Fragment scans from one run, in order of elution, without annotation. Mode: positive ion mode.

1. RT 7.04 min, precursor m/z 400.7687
124.9974|559;
216.0475|450;
223.1324|381;
270.0165|376;
274.0187|480;
275.1108|396;
287.0202|341;
292.9942|331;
328.8140|371;
332.0524|341;
377.9921|999;
381.2512|336;
389.7498|964;
399.2077|554

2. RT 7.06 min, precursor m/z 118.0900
102.0625|320;
118.0878|999

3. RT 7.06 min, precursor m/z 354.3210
117.0755|203;
118.0775|122;
125.0012|294;
135.9775|142;
184.0751|999;
257.2644|141;
264.2789|394;
266.2747|131;
313.2905|233;
331.2999|363;
332.2282|127;
338.3394|120;
343.7777|152;
349.3090|184

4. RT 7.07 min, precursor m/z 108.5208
97.0101|826;
98.0161|899;
100.0325|999;
101.8894|345

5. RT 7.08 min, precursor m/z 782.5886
87.0964|56;
105.0484|56;
182.0134|35;
184.0731|999;
185.0810|46;
213.0823|48;
492.5358|57;
505.9864|40;
651.0226|44;
729.1907|49;
756.4502|35;
780.5334|31;
780.5829|45

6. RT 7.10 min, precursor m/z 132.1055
100.0166|355;
101.0139|213;
111.0252|202;
114.9533|234;
116.9753|277;
118.0200|277;
120.0692|92;
121.1533|57;
125.9595|240;
132.1022|999

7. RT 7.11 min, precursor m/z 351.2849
95.0871|248;
125.0191|253;
184.0768|900;
211.0939|190;
237.1280|154;
237.8992|170;
256.2693|207;
262.2505|999;
264.2703|842;
265.2778|225;
269.1931|187;
328.8265|180;
331.3067|316;
332.3117|170

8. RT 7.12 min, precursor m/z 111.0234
79.0192|435;
88.0068|706;
88.0258|445;
97.0099|477;
98.0101|399;
100.0188|999;
100.9559|289;
106.0728|325;
109.0234|628

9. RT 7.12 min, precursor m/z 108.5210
90.5062|513;
97.5190|705;
98.0145|872;
99.5101|685;
100.5128|999

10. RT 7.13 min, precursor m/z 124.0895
107.0628|236;
124.0902|999

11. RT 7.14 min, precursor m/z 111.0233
86.9432|249;
88.0057|296;
97.0101|366;
98.0113|712;
99.8925|47;
100.0139|999;
101.0153|605;
101.8972|167;
106.0161|684;
108.1104|126;
109.0188|914;
109.0358|230;
109.1271|85

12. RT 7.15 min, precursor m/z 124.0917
124.0381|306;
124.0878|999

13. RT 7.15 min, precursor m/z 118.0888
99.5123|149;
108.5373|60;
118.0874|999

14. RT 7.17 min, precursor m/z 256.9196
181.0839|239;
193.8629|52;
202.8766|285;
204.8622|177;
211.8808|177;
215.8918|416;
216.8903|282;
228.8868|233;
233.9006|999;
235.8943|256;
244.0513|249;
250.8568|157;
251.9121|236;
256.9183|226

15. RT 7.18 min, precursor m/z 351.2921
97.1058|94;
124.9999|116;
147.0840|83;
162.0889|65;
184.0716|999;
239.2325|65;
256.2623|92;
262.2551|195;
262.8461|122;
264.2671|294;
273.1505|80;
315.1228|67;
342.2814|101;
343.7999|103

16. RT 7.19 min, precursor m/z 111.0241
90.5063|224;
97.8090|61;
99.5134|999;
108.5201|585

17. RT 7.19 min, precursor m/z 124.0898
97.0730|199;
124.0872|999

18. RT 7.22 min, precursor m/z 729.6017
170.0754|38;
184.0748|999;
185.0845|52;
440.1043|45;
473.9778|45;
627.9691|36;
681.5884|44

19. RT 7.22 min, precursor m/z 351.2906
85.1027|187;
86.0936|192;
163.1413|123;
167.0767|152;
184.0734|999;
221.0806|137;
239.2435|115;
262.2523|504;
263.2679|132;
264.2642|225;
294.1022|126;
331.2923|231;
343.2863|249;
349.1528|119

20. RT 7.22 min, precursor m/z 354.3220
77.0068|166;
131.0876|171;
147.0852|186;
184.0716|999;
210.9294|160;
241.0922|266;
253.2904|251;
263.2599|160;
264.2722|326;
285.1627|158;
293.2293|158;
331.3125|588;
351.8397|153;
354.3191|677

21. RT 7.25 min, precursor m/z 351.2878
113.1286|82;
184.0730|999;
233.2220|82;
239.2353|89;
256.2673|181;
262.2537|505;
262.3070|40;
264.2637|237;
290.8360|103;
331.3154|121;
334.2758|67;
342.2675|94;
349.2973|45

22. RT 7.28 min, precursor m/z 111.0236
88.0079|662;
91.0121|286;
97.0100|252;
98.0106|124;
99.9047|138;
100.0130|976;
100.0458|74;
100.9533|229;
107.0153|696;
108.8931|148;
109.0235|999;
111.0216|494

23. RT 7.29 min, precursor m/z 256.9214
77.0065|268;
185.8731|166;
202.8662|213;
215.8828|128;
217.8861|177;
233.9025|999;
251.9072|254;
251.9294|131;
252.9202|183

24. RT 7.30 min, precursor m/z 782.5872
125.0326|73;
184.0746|999;
185.0823|45;
186.0751|58;
223.0714|56;
279.8914|35;
297.9313|58;
314.2607|38;
426.2491|52;
478.3262|37;
519.4983|40;
576.5118|79;
709.4520|39;
780.5543|123

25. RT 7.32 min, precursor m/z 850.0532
184.0786|999;
185.0750|247;
234.9568|211;
277.1825|219;
305.9810|262;
504.8474|221;
544.9498|214;
806.9833|221;
807.9859|435;
808.0192|300;
809.0373|277;
833.5757|229;
833.7338|221;
835.0349|247

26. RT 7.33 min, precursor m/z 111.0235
83.9991|378;
88.0100|236;
89.0037|370;
96.0109|310;
97.0087|142;
98.9631|343;
99.0119|290;
100.0152|999;
102.9841|213;
106.0124|544;
109.0226|778

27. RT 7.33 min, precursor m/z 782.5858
184.0739|999;
185.0811|59;
351.2046|35;
355.8959|41;
386.8708|47;
463.1208|37;
523.7061|39;
581.3279|35;
640.5617|40;
680.2635|52;
691.4268|59;
745.6736|47;
779.5433|53;
780.5500|94

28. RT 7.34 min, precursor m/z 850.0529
133.9777|166;
184.0695|138;
184.0814|169;
404.4228|135;
479.3707|205;
509.7954|155;
523.2504|166;
579.8162|147;
598.6530|205;
675.9923|188;
794.7438|176;
807.9949|999;
834.6811|203;
848.5471|207

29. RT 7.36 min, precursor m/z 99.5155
97.0118|999;
99.5115|336

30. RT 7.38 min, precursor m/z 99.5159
92.7892|565;
97.0111|999;
98.0135|460;
99.5130|806

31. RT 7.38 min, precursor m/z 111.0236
79.0010|425;
89.0012|410;
95.0278|340;
98.0102|780;
100.0160|859;
108.8730|379;
109.0200|999

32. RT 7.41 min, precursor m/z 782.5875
184.0732|999;
185.0754|111;
313.8518|49;
366.1282|46;
445.2776|49;
496.2795|39;
588.4987|44;
598.4577|42;
612.1691|43;
747.4953|57;
753.5560|57;
765.4473|36;
780.0229|38;
780.5353|55

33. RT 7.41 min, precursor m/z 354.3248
99.0630|240;
124.9996|238;
135.0806|278;
171.0296|249;
184.0779|461;
203.1793|292;
239.2330|220;
253.2955|289;
263.2569|246;
264.2701|409;
331.2221|238;
331.2987|999;
332.2950|269;
354.3206|507

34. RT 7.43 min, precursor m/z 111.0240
88.0051|999;
88.0267|450;
97.0068|370;
98.0082|905;
100.0111|356;
106.0236|497;
111.0232|455

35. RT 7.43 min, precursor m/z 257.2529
85.1022|691;
103.0815|290;
117.9649|243;
118.9650|270;
151.1153|228;
155.1074|249;
161.0224|202;
175.1150|276;
206.9097|190;
210.8885|279;
232.9886|314;
251.9083|285;
252.9094|231;
257.2537|999

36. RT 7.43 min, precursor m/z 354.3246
139.0747|240;
151.1509|155;
184.0764|999;
235.8969|201;
264.2777|177;
266.2787|160;
266.7900|166;
274.9858|201;
288.8465|185;
307.1060|243;
313.2766|163;
331.3014|875;
332.2957|166;
343.0372|166

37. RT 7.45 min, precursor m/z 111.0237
97.0104|827;
98.0053|271;
100.0150|911;
101.0131|328;
102.0116|114;
107.0130|831;
109.0236|999

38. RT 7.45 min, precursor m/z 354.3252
117.0686|166;
125.0038|238;
184.0752|411;
185.0800|195;
253.1767|208;
257.2697|192;
262.2370|222;
266.2681|339;
311.1347|286;
331.2592|198;
331.3066|999;
332.3113|406;
349.3020|264;
354.3210|855

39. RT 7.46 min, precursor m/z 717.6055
105.1086|55;
125.0094|57;
125.0342|54;
184.0741|999;
185.0799|288;
248.0594|49;
354.0354|75;
370.3703|44;
370.7642|46;
419.2923|42;
577.5220|142;
632.9548|43;
652.9308|60;
706.2831|48

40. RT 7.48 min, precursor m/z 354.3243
131.0896|383;
140.1121|342;
165.1650|287;
184.0752|871;
204.9755|456;
262.2491|283;
295.2772|315;
314.3037|493;
331.2984|999;
331.3258|675;
332.3123|821;
343.2812|543;
351.3150|461;
354.3194|799

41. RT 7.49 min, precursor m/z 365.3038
111.1212|118;
184.0733|999;
185.0795|136;
239.1930|249;
251.1860|172;
257.7183|155;
262.2523|308;
264.2662|183;
265.2746|197;
296.1783|162;
345.1591|157;
349.2350|141;
356.2869|219;
357.2993|174

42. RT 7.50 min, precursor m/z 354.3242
115.0538|261;
115.9722|346;
145.1088|187;
184.0743|582;
253.9209|240;
264.2592|558;
265.2700|297;
269.1310|290;
312.9633|180;
313.2907|208;
314.2901|155;
331.2981|999;
332.3043|325;
335.2341|240

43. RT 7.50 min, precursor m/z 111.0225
89.0050|442;
91.0123|349;
93.9572|241;
97.0107|327;
100.0144|999

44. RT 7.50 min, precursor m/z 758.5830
118.0937|55;
177.0235|41;
184.0751|999;
185.0883|89;
202.8802|35;
213.9944|54;
267.9024|46;
523.2744|37;
622.0223|42;
659.4539|43;
709.1928|39;
728.3217|66;
732.5496|37;
755.5764|39

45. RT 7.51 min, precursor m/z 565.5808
106.0298|206;
144.0607|181;
258.9153|204;
281.2873|362;
282.2819|999;
283.2875|257;
307.1980|199;
307.8823|252;
310.3133|601;
335.1993|247;
346.2843|191;
458.6530|206;
487.7039|259;
565.5807|438

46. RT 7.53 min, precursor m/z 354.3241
95.0182|270;
99.0466|183;
99.1205|193;
131.0953|265;
145.1066|286;
155.1485|297;
184.0752|278;
217.1523|217;
264.2738|286;
284.2853|178;
291.0783|183;
331.3011|882;
332.3087|760;
354.3202|999

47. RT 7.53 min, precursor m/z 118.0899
112.9664|226;
118.0898|999

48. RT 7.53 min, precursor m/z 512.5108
228.2273|98;
253.1588|116;
256.2593|327;
257.2602|74;
274.2751|79;
275.2869|70;
283.2674|379;
410.8231|67;
429.2067|73;
451.1748|87;
469.1782|94;
474.1097|67;
474.7460|94;
512.5043|999

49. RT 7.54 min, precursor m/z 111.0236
98.0078|999;
99.9508|223;
100.0140|369;
100.9659|155

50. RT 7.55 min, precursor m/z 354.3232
77.0093|185;
117.0793|163;
147.0886|209;
185.0706|172;
251.1246|207;
264.2719|159;
307.8128|211;
313.2992|200;
314.8309|161;
316.2609|159;
331.3019|999;
332.1924|196;
333.3125|161;
354.3218|651

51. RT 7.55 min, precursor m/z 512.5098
102.0895|999;
175.9769|866;
231.1030|818;
256.2643|476;
257.2637|695;
283.2619|923;
293.7989|704;
295.9139|704;
329.3792|285;
385.3438|171;
468.7667|371;
473.8703|504;
485.5501|409

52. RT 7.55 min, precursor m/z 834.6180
142.8921|58;
184.0734|999;
186.0783|59;
283.9977|65;
286.0132|50;
326.0081|83;
402.9237|60;
522.2605|49;
526.3260|50;
581.5186|69;
648.5112|71;
808.0159|53;
828.7224|116;
832.5907|233

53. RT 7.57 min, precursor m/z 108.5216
80.9437|343;
97.0131|340;
98.0156|999;
98.0510|55

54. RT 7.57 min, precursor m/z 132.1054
86.0970|544;
88.0078|999

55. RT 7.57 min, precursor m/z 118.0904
117.9619|42;
118.0885|999;
118.1810|34

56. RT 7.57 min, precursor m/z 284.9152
139.0791|239;
187.1440|303;
205.1578|198;
215.8837|306;
230.8592|330;
238.8883|212;
239.1579|272;
243.8887|289;
245.8818|205;
256.9016|229;
261.9040|427;
262.9976|276;
266.1292|316;
279.9082|999

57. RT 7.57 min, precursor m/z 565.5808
104.1102|396;
156.9853|171;
189.0098|156;
281.2940|171;
282.2790|439;
282.3279|171;
286.8643|156;
310.3105|999;
311.3175|154;
327.3430|205;
328.3407|158;
423.1926|165;
435.7148|180;
502.6765|160

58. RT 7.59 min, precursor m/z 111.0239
88.0035|422;
91.0092|285;
92.0074|302;
93.9516|160;
97.0108|999;
98.0079|75;
98.9632|122;
100.8806|85;
101.0857|64;
106.0125|747;
109.0233|716;
109.0512|66;
109.1369|38

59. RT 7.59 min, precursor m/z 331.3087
97.0507|864;
99.0622|708;
231.9806|395;
273.2321|395;
275.2091|999;
313.1079|687

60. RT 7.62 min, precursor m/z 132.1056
86.0948|206;
97.0141|270;
100.0103|270;
110.0212|195;
111.0209|276;
115.9625|261;
120.0467|61;
132.1033|999

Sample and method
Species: Homo sapiens
Acquired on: maXis
Preparation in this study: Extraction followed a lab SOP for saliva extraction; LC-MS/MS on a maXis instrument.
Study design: Cultures of human cells and their media were analysed by LC-MS on a maXis instrument.
Material: cell culture
Method: maXis
Title: Human cell cultures
